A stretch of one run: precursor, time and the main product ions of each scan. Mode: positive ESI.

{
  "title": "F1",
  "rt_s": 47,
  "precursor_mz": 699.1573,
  "masses": [498.1439,499.1562,521.1498,522.1426,557.1684,558.1687,594.1697,595.1727,610.1476,613.1843,616.1794,617.1804,638.1622,639.1579,656.1692,657.1202,657.1663,672.1429,675.1729],
  "heights": [2,9,1,4,3,44,1,4,2,1,2,100,3,37,2,1,38,5,2]
}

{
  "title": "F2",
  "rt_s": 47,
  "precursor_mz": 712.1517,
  "masses": [498.1377,499.1536,522.1459,558.1683,580.1414,595.1694,608.1558,613.1812,614.1774,616.1800,617.1808,627.1566,639.1641,652.1426,652.1774,655.1188,656.1677,657.1679,670.1452,672.1421,675.1700,699.1797],
  "heights": [2,7,15,29,2,7,3,3,5,3,78,5,17,13,3,2,8,100,14,6,12,42]
}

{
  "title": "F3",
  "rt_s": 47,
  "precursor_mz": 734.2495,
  "masses": [557.1601,558.1665,608.1526,616.1776,617.1785,627.1588,652.1403,656.1614,657.1702,670.1436,674.2303,675.1732,699.1846,712.1589,734.2557],
  "heights": [1,5,2,100,12,1,2,2,16,6,21,2,6,4,6]
}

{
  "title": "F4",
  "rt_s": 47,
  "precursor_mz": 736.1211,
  "masses": [557.1658,614.2118,616.1786,617.1804,618.1844,638.1506,657.1718,670.1491,674.1798,674.2327,676.1121,676.2349,694.1285,734.2520,736.1284],
  "heights": [3,2,100,7,7,1,7,2,1,12,1,3,2,3,13]
}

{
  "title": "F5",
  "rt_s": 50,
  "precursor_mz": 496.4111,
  "masses": [59.0633,89.0580,177.1124,184.0753,185.0277,227.2024,244.1044,269.0062,283.1756,286.1131,304.1259,355.2806,375.9919,393.0056,394.0072,403.3469,412.0208,436.0518,436.2227,438.3816,478.3588,479.3935],
  "heights": [64,5,15,8,4,21,25,4,100,6,4,6,5,12,33,6,14,7,6,48,4,50]
}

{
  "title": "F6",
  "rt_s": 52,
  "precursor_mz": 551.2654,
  "masses": [59.0632,170.0921,241.1311,413.0248,414.3230,451.1678,466.9729,469.0200,490.9894,551.2655],
  "heights": [6,1,1,1,65,1,1,1,2,100]
}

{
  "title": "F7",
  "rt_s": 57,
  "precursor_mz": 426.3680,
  "masses": [59.0630,163.0754,221.1185,222.9879,240.9947,241.9897,255.1113,258.9720,258.9998,260.0021,277.0076,277.1869,278.0116,283.0057,294.2070,301.0188,343.1512,343.2212,350.3034,350.3244,360.9915,426.3710],
  "heights": [69,19,3,1,2,1,1,1,1,3,1,1,5,1,2,1,2,1,1,1,1,100]
}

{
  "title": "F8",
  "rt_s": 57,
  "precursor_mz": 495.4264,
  "masses": [59.0626,393.0096,402.3375,426.3712,437.3753,440.3388,495.4284],
  "heights": [10,2,2,4,17,100,58]
}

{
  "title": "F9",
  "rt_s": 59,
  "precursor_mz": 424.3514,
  "masses": [59.0629,195.0354,211.2059,230.2507,313.2395,333.2781,350.3054,351.2912,354.3341,366.3001,372.2507,372.3112,424.3521],
  "heights": [18,2,1,2,5,1,2,2,1,1,1,100,40]
}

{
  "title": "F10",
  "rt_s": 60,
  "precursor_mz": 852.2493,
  "masses": [362.9980,372.3086,407.3467,424.2715,424.3539,446.2471,446.3277,446.3888,616.1782,792.0780,792.2461,810.1486,852.2545],
  "heights": [1,12,2,2,17,2,100,2,83,2,1,2,91]
}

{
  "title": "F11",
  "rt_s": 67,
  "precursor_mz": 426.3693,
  "masses": [59.0634,339.2525,398.3268,426.3690],
  "heights": [15,4,100,26]
}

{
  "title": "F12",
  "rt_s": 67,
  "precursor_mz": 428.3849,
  "masses": [59.0633,136.0618,136.9327,184.0744,254.9572,272.9700,290.9824,339.2505,345.1962,348.0764,350.3074,350.9767,386.9994,398.3279,398.3705,405.0117,408.3566,426.2470,426.2917,426.3168,426.3706,428.3875],
  "heights": [61,13,2,2,1,8,9,2,1,3,4,1,8,97,3,15,1,2,2,1,100,92]
}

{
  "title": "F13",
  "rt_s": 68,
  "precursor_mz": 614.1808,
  "masses": [149.0235,201.0448,205.0862,219.0557,279.0932,279.1605,496.1555,555.1702,612.2352,614.1815],
  "heights": [34,1,2,1,3,4,1,13,1,100]
}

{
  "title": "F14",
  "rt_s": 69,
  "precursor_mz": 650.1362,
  "masses": [184.0739,497.1389,498.1479,555.1547,557.1664,559.1697,577.1086,591.1271,614.1611,615.1724,616.1779,619.1606,619.1838,636.1693,636.1928,636.3857,648.0845,650.1376],
  "heights": [4,1,3,4,24,1,1,6,6,1,80,1,1,3,1,16,2,100]
}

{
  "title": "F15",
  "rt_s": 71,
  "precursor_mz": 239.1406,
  "masses": [59.0499,98.9796,105.0333,116.9712,136.9301,157.0153,157.0286,163.0776,170.0785,180.9821,195.0359,195.8386,195.8465,196.9476,197.0937,198.9859,209.1327,212.9329,221.1525,221.1924,237.0853,239.1385],
  "heights": [2,1,2,2,3,2,3,2,5,2,100,2,3,3,6,2,2,2,5,1,30,15]
}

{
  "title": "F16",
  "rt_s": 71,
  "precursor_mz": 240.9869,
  "masses": [54.9877,71.9548,98.9761,109.0745,116.9849,138.9642,140.0012,156.9751,158.0125,158.9954,159.0325,170.0882,177.0096,177.0423,180.9780,181.0276,197.1420,198.9868,200.0246,200.0591,239.1395,240.9896],
  "heights": [4,4,100,4,8,6,55,11,11,15,18,4,13,11,15,14,4,8,8,6,16,14]
}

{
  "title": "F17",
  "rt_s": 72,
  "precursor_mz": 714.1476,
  "masses": [184.0731,385.2742,520.3444,526.2934,526.3307,544.3416,550.3319,568.3428,610.1512,616.1827,654.1293,654.1612,672.1397,714.1579],
  "heights": [41,4,3,4,5,46,8,100,5,10,12,3,18,20]
}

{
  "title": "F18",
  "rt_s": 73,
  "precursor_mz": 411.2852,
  "masses": [59.0612,144.0992,149.0233,150.0287,174.9723,189.1638,217.0188,227.1997,301.2882,319.3024,327.2467,327.2638,337.3123,351.2723,355.3188,373.3140,373.3374,386.2170,386.2923,386.3278,393.2750,411.2794],
  "heights": [3,3,4,2,2,2,20,2,3,3,10,5,15,3,29,3,4,2,16,100,5,32]
}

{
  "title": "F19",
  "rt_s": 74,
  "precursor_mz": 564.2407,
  "masses": [195.0345,367.1968,412.2871,442.3547,448.3432,472.2820,472.3419,503.1869,521.2032,564.2485],
  "heights": [6,3,2,3,20,2,100,19,2,12]
}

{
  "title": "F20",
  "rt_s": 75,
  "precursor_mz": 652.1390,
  "masses": [184.0734,195.0366,371.0567,372.0534,383.2521,448.3423,472.3414,503.1861,505.1884,506.3297,507.2430,564.2507,564.3365,566.2659,566.3218,566.3705,566.4399,592.2404,593.1097,614.1623,616.1690,652.1381],
  "heights": [5,4,4,5,5,8,29,26,5,11,32,12,4,4,96,4,3,3,4,3,6,100]
}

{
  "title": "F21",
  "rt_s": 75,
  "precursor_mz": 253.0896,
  "masses": [59.0632,88.9374,116.9679,134.9779,152.9890,195.0361,253.0902],
  "heights": [53,2,43,3,3,100,8]
}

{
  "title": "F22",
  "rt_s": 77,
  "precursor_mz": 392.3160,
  "masses": [150.0235,193.1584,212.2011,214.1813,215.1743,226.1825,228.1971,242.2139,299.2764,317.2833,333.2778,334.3130,335.2961,339.3137,350.3032,351.2894,352.3237,355.3251,368.3128,370.2878,370.3318,392.3149],
  "heights": [7,5,5,11,6,5,13,5,6,15,14,16,64,7,8,4,78,5,16,4,60,100]
}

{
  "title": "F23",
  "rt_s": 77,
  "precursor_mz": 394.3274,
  "masses": [148.8873,195.0340,214.1790,228.1971,232.9807,250.9920,269.0032,293.0067,311.0153,317.2861,333.2794,334.3135,335.2954,337.3094,350.3010,352.2935,352.3237,370.3268,370.3466,392.2769,392.3156,394.3287],
  "heights": [7,10,5,3,8,6,4,12,11,9,4,11,37,3,9,3,29,11,8,8,100,35]
}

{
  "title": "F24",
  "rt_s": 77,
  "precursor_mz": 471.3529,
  "masses": [59.0636,195.0372,269.0037,311.0179,334.3131,335.2970,335.3171,352.3264,368.3276,370.3279,370.3404,377.2669,392.3145,394.3268,395.0701,395.2683,395.3162,411.2636,412.2692,429.0414,429.2968,471.3550],
  "heights": [11,13,27,7,14,19,7,8,5,20,15,5,63,43,10,6,100,8,5,12,6,11]
}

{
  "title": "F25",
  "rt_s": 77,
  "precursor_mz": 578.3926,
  "masses": [184.0724,195.0372,337.2739,352.3253,392.3160,395.3152,405.2157,411.2834,429.0453,434.2590,449.2871,471.3307,476.8179,478.3215,479.0464,502.3265,520.3409,578.3889],
  "heights": [6,1,21,1,2,5,2,3,1,5,2,2,1,100,1,1,17,2]
}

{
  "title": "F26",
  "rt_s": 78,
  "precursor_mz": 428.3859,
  "masses": [59.0626,136.0609,350.3021,425.0114,426.3490,428.3836],
  "heights": [52,2,1,2,100,57]
}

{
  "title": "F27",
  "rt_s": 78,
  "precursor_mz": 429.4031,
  "masses": [59.0628,60.0659,136.0583,195.0350,235.0652,272.9625,290.9719,329.0022,348.2892,371.0556,393.2534,405.0023,426.2984,426.3506],
  "heights": [30,4,1,3,2,4,2,2,1,5,1,3,1,100]
}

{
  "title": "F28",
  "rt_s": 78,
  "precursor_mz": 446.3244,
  "masses": [184.0727,195.0343,272.9665,273.9677,348.0643,352.3128,371.0490,371.0671,387.2530,405.0103,411.2725,425.0135,426.3474,426.4025,428.2418,428.3553,428.3835,429.2582,429.3055,429.3394,429.3882,446.3263],
  "heights": [3,7,3,2,3,2,6,2,40,8,5,2,100,4,3,8,66,6,5,2,42,26]
}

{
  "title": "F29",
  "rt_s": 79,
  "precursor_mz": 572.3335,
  "masses": [184.0725,354.2821,361.2750,413.2694,426.3474,482.3275,502.2917,554.2881,570.5229,572.3349],
  "heights": [63,1,9,73,1,3,7,40,1,100]
}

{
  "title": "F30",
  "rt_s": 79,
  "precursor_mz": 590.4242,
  "masses": [177.1107,184.0728,247.2063,291.2309,335.2549,413.2684,447.2558,502.3040,530.1272,530.3378,531.2266,531.2563,554.2919,570.5170,572.1964,572.3359,573.4037,590.4288],
  "heights": [1,36,1,3,1,17,3,2,1,2,2,1,12,1,1,100,12,38]
}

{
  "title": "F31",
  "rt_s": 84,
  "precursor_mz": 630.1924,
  "masses": [184.0731,203.1786,269.2308,330.2825,389.2701,498.1491,530.2449,530.2902,530.3608,557.1649,571.1373,571.1821,572.3374,628.2001,630.1943],
  "heights": [2,1,1,1,22,1,2,24,1,6,1,7,2,1,100]
}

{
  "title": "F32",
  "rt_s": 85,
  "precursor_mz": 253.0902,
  "masses": [59.0630,88.9373,116.9678,134.9787,152.9884,195.0361,253.0875],
  "heights": [44,2,39,3,2,100,5]
}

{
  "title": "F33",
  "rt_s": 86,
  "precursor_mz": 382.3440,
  "masses": [59.0632,195.0153,195.0359,253.0918,341.1753,382.3446],
  "heights": [54,2,100,8,1,27]
}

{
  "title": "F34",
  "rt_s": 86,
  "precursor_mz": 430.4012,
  "masses": [58.8975,59.0636,60.0690,195.0358,253.0892,296.9860,311.2937,317.1911,324.2859,341.1797,365.3155,372.0674,382.3455,382.3824,430.4018],
  "heights": [3,100,1,97,4,1,2,1,2,4,3,3,61,1,66]
}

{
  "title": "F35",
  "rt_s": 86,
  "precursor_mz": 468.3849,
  "masses": [57.0738,59.0645,195.0350,253.0881,253.1262,266.1432,272.9553,283.1734,341.1727,365.2944,382.2533,382.2991,382.3438,408.2819,408.3033,429.0468,430.2889,430.3261,430.3617,430.4025,451.3665,468.3830],
  "heights": [1,4,60,3,3,2,2,9,8,2,5,6,57,3,4,3,4,16,4,100,21,20]
}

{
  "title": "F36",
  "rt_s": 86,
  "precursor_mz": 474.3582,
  "masses": [85.0310,161.1371,195.0339,253.0817,283.1734,284.1531,329.1750,340.3277,341.1759,351.3145,382.3436,382.3849,406.2650,408.2748,430.3717,430.4002,451.3597,468.2874,468.3181,468.3476,468.3809,474.3570],
  "heights": [4,2,28,4,14,6,5,3,6,4,52,4,4,2,11,70,20,16,2,9,35,100]
}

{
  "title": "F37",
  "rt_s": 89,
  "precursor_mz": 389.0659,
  "masses": [116.9674,134.9777,152.9883,195.0355,329.0107,335.2961,336.3048,336.3293,337.3091,352.3232,353.3189,354.3362,355.3181,370.3283,371.0552,372.3493,389.0671],
  "heights": [10,2,2,100,2,3,1,2,2,4,1,5,1,1,20,5,5]
}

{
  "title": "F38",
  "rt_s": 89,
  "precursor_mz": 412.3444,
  "masses": [59.0632,195.0360,217.0186,218.0208,251.1908,310.9990,329.0013,335.2925,336.3297,337.2985,352.3289,353.0426,353.3082,354.3404,355.3201,370.3307,371.0545,372.0578,372.3524,389.0609,389.0898,412.3414],
  "heights": [1,100,2,1,1,3,2,2,2,2,1,3,1,6,3,4,24,2,4,5,1,16]
}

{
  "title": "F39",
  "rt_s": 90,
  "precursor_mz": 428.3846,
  "masses": [59.0629,136.0615,195.0356,217.0233,267.1649,272.9787,287.2057,329.0032,352.3266,354.3392,370.3331,371.0531,372.2506,372.3482,389.0674,389.2456,389.2766,393.3170,412.0402,412.2997,412.3460,428.3852],
  "heights": [100,8,85,4,7,4,4,4,3,8,9,33,3,4,12,5,5,3,3,7,26,65]
}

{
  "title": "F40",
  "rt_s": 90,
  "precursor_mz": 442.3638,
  "masses": [59.0627,184.0744,195.0354,272.9732,285.1749,290.9831,303.1889,327.1938,341.1805,354.3409,371.0532,389.0637,405.0165,412.3211,412.3454,428.0426,428.1592,428.2541,428.3063,428.3369,428.3874,442.3631],
  "heights": [62,5,60,9,6,5,12,5,5,19,37,11,4,5,39,8,4,13,13,6,100,88]
}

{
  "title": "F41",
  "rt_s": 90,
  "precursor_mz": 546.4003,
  "masses": [89.0614,133.0863,165.0895,177.1100,184.0726,195.0352,209.1178,247.2038,291.2311,335.2614,352.3305,371.0585,389.0630,403.2314,405.0169,412.3424,428.0243,428.3868,442.3627,528.3430,529.3761,546.4001],
  "heights": [3,3,6,5,69,7,4,7,10,6,3,15,4,10,5,14,3,27,49,8,45,100]
}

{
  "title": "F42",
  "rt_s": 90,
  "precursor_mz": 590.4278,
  "masses": [165.0914,177.1121,177.1257,184.0727,195.0381,247.2096,285.1797,291.2310,335.2581,403.2273,412.3467,428.3843,442.3530,442.3669,528.3495,529.3730,529.4058,546.3616,546.3992,573.3984,573.4138,590.4284],
  "heights": [6,5,3,48,3,6,4,11,6,9,5,17,9,17,5,34,6,100,93,5,8,54]
}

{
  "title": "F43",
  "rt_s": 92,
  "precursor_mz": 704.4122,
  "masses": [184.0729,195.0361,313.2748,315.1822,359.2107,400.3392,415.2170,441.3201,443.2783,457.8016,458.3445,458.3654,459.2487,485.3447,502.3759,518.2706,518.3237,616.1717,644.2050,646.1691,686.3856,704.4167],
  "heights": [16,2,6,2,2,2,2,2,2,1,2,2,52,10,13,2,100,2,4,3,2,55]
}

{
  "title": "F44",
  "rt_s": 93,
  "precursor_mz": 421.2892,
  "masses": [59.0626,163.1115,165.0926,195.1222,271.1540,291.2332,319.2907,338.9747,360.9514,362.1745,363.3127,380.2682,380.3347,380.3516,386.2485,397.2979,403.2790,403.2992,404.2654,414.3019,414.3255,421.2889],
  "heights": [17,3,8,13,44,6,6,9,3,4,100,4,11,4,4,43,25,7,18,4,18,28]
}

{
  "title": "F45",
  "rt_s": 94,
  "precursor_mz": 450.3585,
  "masses": [85.0296,184.0760,307.1903,363.2520,363.3072,376.3312,387.2457,390.2908,391.2936,397.2941,403.2887,404.2566,404.2839,405.2641,421.2935,421.3268,421.3620,422.2614,422.2845,422.3242,422.3601,450.3569],
  "heights": [2,3,2,28,5,1,3,2,2,4,6,1,5,3,5,2,5,1,4,22,6,100]
}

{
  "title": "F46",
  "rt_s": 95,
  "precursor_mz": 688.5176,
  "masses": [184.0739,415.2876,450.3566,450.3700,496.3365,497.3505,498.3477,555.1484,556.3033,591.1274,614.1709,616.1647,617.1692,630.1987,632.3661,648.3832,650.1384,650.2547,650.3055,650.4074,671.4976,688.5237],
  "heights": [22,14,3,2,3,2,8,4,10,3,2,2,2,7,2,2,49,2,3,100,4,26]
}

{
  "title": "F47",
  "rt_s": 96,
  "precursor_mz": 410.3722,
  "masses": [59.0630,149.0221,167.0362,180.1734,193.1600,195.0352,196.0384,226.1814,228.1906,319.2838,333.2804,336.3099,350.3086,351.2245,351.2878,368.1961,368.3185,372.0600,390.0659,390.2972,390.3596,410.3709],
  "heights": [21,18,3,4,3,42,45,5,8,13,48,7,33,5,12,5,26,17,5,100,3,11]
}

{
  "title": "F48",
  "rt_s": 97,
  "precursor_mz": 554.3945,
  "masses": [104.1075,184.0729,475.2207,478.3295,496.3401,522.3546,534.2968,554.3922],
  "heights": [2,13,3,6,100,6,14,8]
}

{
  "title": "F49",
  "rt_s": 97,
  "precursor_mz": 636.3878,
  "masses": [162.9476,184.0725,419.1858,431.1835,437.2078,441.3210,449.2004,475.2177,478.2621,478.3303,496.3386,524.3314,534.2679,534.2874,554.3877,582.3674,592.5016,594.3065,594.3790,618.0057,618.3698,636.3852],
  "heights": [2,24,5,2,2,2,8,4,11,5,30,2,2,8,2,3,2,100,47,2,2,12]
}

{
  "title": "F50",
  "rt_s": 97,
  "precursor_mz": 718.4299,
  "masses": [184.0717,419.1864,441.9855,449.1998,475.2094,478.2603,478.3400,496.3412,534.2859,554.3900,582.3654,594.1903,594.3075,594.3757,618.3762,636.1584,636.1863,636.2745,636.3843,636.4103,636.4489,718.4276],
  "heights": [37,4,7,7,5,9,4,29,12,4,6,6,100,60,11,5,6,3,13,3,3,83]
}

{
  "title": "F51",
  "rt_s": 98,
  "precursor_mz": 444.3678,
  "masses": [60.0859,69.0712,85.0293,144.1012,145.0499,159.0129,184.0778,195.0351,235.0192,268.9497,285.0060,310.9967,329.0065,329.0255,336.3128,342.9834,353.3178,371.0304,371.0523,371.1977,371.3069,444.3681],
  "heights": [2,1,5,1,1,1,1,19,2,2,1,2,5,1,1,1,1,2,22,3,2,100]
}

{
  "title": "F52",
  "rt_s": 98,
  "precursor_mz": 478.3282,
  "masses": [86.0974,195.0378,329.0031,367.2896,371.0549,371.1881,444.2752,444.3674,478.3301],
  "heights": [2,7,2,2,12,1,4,100,40]
}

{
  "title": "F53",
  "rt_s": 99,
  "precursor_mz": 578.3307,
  "masses": [104.1081,184.0727,185.0768,186.0782,315.2802,444.3663,478.3270,480.2949,480.3370,498.2937,498.3460,518.3112,578.3306],
  "heights": [2,13,6,5,1,3,4,1,11,2,100,2,22]
}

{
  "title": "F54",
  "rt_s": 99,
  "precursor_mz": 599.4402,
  "masses": [104.1087,184.0731,185.0766,239.0184,315.2773,364.2605,437.2867,437.3079,444.3744,478.3343,478.3481,480.2841,480.3044,480.3346,497.3358,498.3441,518.3231,519.2665,578.3326,599.4393],
  "heights": [2,5,1,1,1,2,2,2,3,3,2,2,2,12,2,100,3,2,44,18]
}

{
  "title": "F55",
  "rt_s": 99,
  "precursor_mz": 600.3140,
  "masses": [104.1084,177.1116,184.0722,185.0766,203.0057,437.2842,439.2203,444.3600,459.2414,459.2565,462.2900,478.3277,480.2886,480.3370,498.3448,502.3370,518.3252,519.2673,578.2625,578.3314,583.4516,600.3113],
  "heights": [3,3,4,3,3,4,5,3,3,2,3,5,9,17,100,3,14,3,3,53,6,23]
}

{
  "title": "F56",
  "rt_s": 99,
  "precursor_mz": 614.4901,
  "masses": [262.0796,415.2479,437.2891,444.3806,459.2470,478.3217,480.3292,497.2147,498.3456,518.3158,555.1652,578.3350,583.4431,597.4556,599.3201,599.4030,599.4409,600.3161,600.3660,600.4538,600.4838,614.4914],
  "heights": [9,6,5,7,11,7,6,6,100,12,22,52,14,7,6,10,28,43,5,58,7,35]
}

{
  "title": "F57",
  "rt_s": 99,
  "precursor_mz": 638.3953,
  "masses": [184.0724,480.3384,496.3391,498.3426,518.3177,534.2986,555.1665,573.1577,578.3380,580.3632,599.4384,600.3145,600.4618,614.1816,614.4744,614.4948,632.1794,632.2612,632.3489,632.3963,632.4468,638.4018],
  "heights": [61,5,4,28,7,3,16,5,12,20,12,9,23,81,6,5,32,49,11,26,6,100]
}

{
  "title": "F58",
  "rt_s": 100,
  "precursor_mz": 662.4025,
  "masses": [184.0733,498.3491,518.3231,555.1689,570.1719,578.3380,580.3536,580.3808,599.4324,600.3006,600.3190,600.4605,614.1834,614.4827,632.1766,632.2708,632.3573,632.3952,632.4433,638.4069,660.3187,662.4024],
  "heights": [56,10,8,8,3,4,6,4,4,3,3,11,24,8,19,27,7,7,3,69,3,100]
}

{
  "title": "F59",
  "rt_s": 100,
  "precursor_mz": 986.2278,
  "masses": [184.0732,498.3457,518.2969,518.3205,555.1635,578.3369,580.3571,599.4387,614.1819,632.1707,632.2482,632.2748,632.3301,632.3962,638.2834,638.3994,662.3230,662.3636,662.4035,662.5339,792.1967,986.2327],
  "heights": [39,5,3,4,3,5,7,3,18,11,3,14,4,10,5,56,6,5,100,3,81,16]
}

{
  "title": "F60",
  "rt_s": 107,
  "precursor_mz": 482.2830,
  "masses": [89.0607,133.0848,177.1121,195.1233,239.1492,282.2864,283.1769,339.2880,340.2978,341.2690,377.3218,378.3065,420.0231,421.3537,436.9917,438.1753,438.2124,438.2538,438.2980,438.3813,464.3076,465.3788],
  "heights": [2,2,6,2,17,2,23,5,3,70,6,2,2,100,2,8,2,2,3,62,5,43]
}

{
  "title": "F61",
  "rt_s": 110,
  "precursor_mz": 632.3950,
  "masses": [184.0730,522.3525,570.1782,572.1550,573.1682,614.1689,622.3821,632.3915],
  "heights": [29,3,1,1,1,1,100,64]
}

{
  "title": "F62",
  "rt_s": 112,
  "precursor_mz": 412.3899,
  "masses": [59.0632,217.0183,218.0211,252.2697,264.2679,282.2802,283.2656,300.2900,335.2941,352.3200,412.3907],
  "heights": [94,8,8,3,3,32,2,4,2,2,100]
}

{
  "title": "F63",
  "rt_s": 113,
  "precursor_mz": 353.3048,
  "masses": [81.0712,95.0847,147.1134,148.8854,149.1330,151.0962,161.1365,219.2085,232.9821,235.2374,250.9926,293.0072,299.2726,301.2889,307.3027,311.0181,317.2917,319.2966,333.3007,335.2968,336.3278,350.3269],
  "heights": [2,2,2,2,3,11,2,2,3,2,4,4,2,8,2,3,2,27,100,23,39,17]
}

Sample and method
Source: Rattus norvegicus
Preparation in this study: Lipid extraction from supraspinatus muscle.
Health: rotator cuff tear
Time: 30 days after surgery
Material: supraspinatus muscle
Setting: left shoulder
Dataset: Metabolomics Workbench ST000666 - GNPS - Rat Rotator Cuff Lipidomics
